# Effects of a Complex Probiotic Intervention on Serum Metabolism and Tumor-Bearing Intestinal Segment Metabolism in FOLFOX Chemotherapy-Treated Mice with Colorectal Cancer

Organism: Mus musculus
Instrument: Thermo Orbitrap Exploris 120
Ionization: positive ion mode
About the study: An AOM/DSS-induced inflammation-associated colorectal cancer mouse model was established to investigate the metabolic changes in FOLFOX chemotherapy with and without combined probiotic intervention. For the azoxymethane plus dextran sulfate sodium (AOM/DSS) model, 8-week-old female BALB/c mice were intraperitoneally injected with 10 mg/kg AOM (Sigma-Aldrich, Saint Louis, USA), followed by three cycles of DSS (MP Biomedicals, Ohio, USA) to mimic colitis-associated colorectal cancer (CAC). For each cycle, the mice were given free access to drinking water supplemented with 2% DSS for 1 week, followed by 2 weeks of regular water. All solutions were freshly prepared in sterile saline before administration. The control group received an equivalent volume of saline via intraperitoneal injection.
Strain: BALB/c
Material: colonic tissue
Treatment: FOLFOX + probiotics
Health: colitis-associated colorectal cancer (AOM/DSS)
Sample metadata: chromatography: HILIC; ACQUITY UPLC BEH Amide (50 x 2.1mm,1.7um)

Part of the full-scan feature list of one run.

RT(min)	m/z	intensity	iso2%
2.86	585.550	2.7e5	-
2.87	398.033	1.6e6	-
2.87	265.070	1.3e6	16
2.87	219.097	1.1e6	-
2.87	200.077	6.2e5	-
2.87	253.067	5.2e5	-
2.87	377.182	5.2e5	-
2.87	241.103	5.1e5	-
2.87	390.085	4.8e5	-
2.87	234.027	3.6e5	-
2.87	326.207	2.9e5	-
2.88	233.113	7.8e5	-
2.88	241.079	7.0e5	-
2.88	184.045	6.2e5	-
2.88	264.101	5.3e5	-
2.88	271.086	3.4e5	-
2.88	371.229	3.0e5	-
2.88	290.134	2.9e5	-
2.88	176.164	2.8e5	-
2.88	222.059	2.6e5	-
2.90	124.024	1.6e6	-
2.90	242.150	9.5e5	-
2.90	278.117	8.2e5	-
2.90	371.265	6.8e5	-
2.90	420.017	3.1e5	-
2.90	313.162	2.9e5	-
2.90	310.964	2.6e5	-
2.91	136.076	2.5e6	43
2.91	162.112	1.8e6	-
2.91	232.154	1.4e6	-
2.91	310.140	1.3e6	-
2.91	329.065	1.2e6	-
2.91	212.103	1.1e6	-
2.91	307.096	1.1e6	-
2.91	557.125	1.0e6	-
2.91	123.044	9.7e5	-
2.91	454.080	5.7e5	-
2.91	223.031	4.4e5	-
2.91	316.186	3.5e5	-
2.91	156.149	3.5e5	-
2.91	85.076	3.2e5	-
2.91	328.096	3.0e5	-
2.92	188.175	2.9e6	-
2.92	146.165	2.6e6	-
2.92	141.066	2.5e6	-
2.92	129.113	2.3e6	-
2.92	119.118	1.8e6	-
2.92	147.044	1.7e6	-
2.92	106.086	1.5e6	-
2.92	433.248	1.5e6	-
2.92	83.060	1.5e6	-
2.92	188.128	1.2e6	-
2.92	74.096	1.2e6	-
2.92	264.071	9.7e5	-
2.92	345.043	9.6e5	-
2.92	166.051	9.3e5	-
2.92	169.986	7.6e5	-
2.92	200.023	7.4e5	-
2.92	171.149	6.6e5	-
2.92	280.049	5.8e5	-
2.92	215.139	4.6e5	-
2.92	97.076	4.5e5	-
2.92	263.074	4.4e5	-
2.92	401.102	4.3e5	-
2.92	357.213	4.2e5	-
2.92	101.107	3.3e5	-
2.92	164.109	2.9e5	-
2.92	184.003	2.9e5	-
2.93	318.191	2.5e6	-
2.93	309.138	1.9e6	-
2.93	161.128	7.9e5	-
2.93	188.074	7.5e5	-
2.93	145.133	7.1e5	-
2.93	170.063	4.4e5	-
2.94	85.028	7.6e5	-
2.94	313.058	6.0e5	-
2.95	246.145	1.6e6	-
2.95	85.028	1.5e6	-
2.95	142.035	1.5e6	-
2.95	216.072	7.2e5	-
2.95	158.012	6.7e5	-
2.95	284.100	6.2e5	-
2.95	343.197	5.6e5	-
2.95	274.049	5.6e5	-
2.95	286.176	4.8e5	-
2.95	182.032	3.9e5	-
2.95	307.044	2.7e5	-
2.95	387.224	2.7e5	-
2.96	226.105	3.4e6	-
2.96	214.039	3.2e6	-
2.96	198.061	2.7e6	-
2.96	305.207	2.7e6	-
2.96	323.218	2.6e6	-
2.96	145.049	2.4e6	-
2.96	239.087	1.8e6	-
2.96	296.124	1.2e6	-
2.96	307.222	1.2e6	-
2.96	255.065	1.1e6	-
2.96	100.113	9.8e5	-
2.96	144.102	9.7e5	-
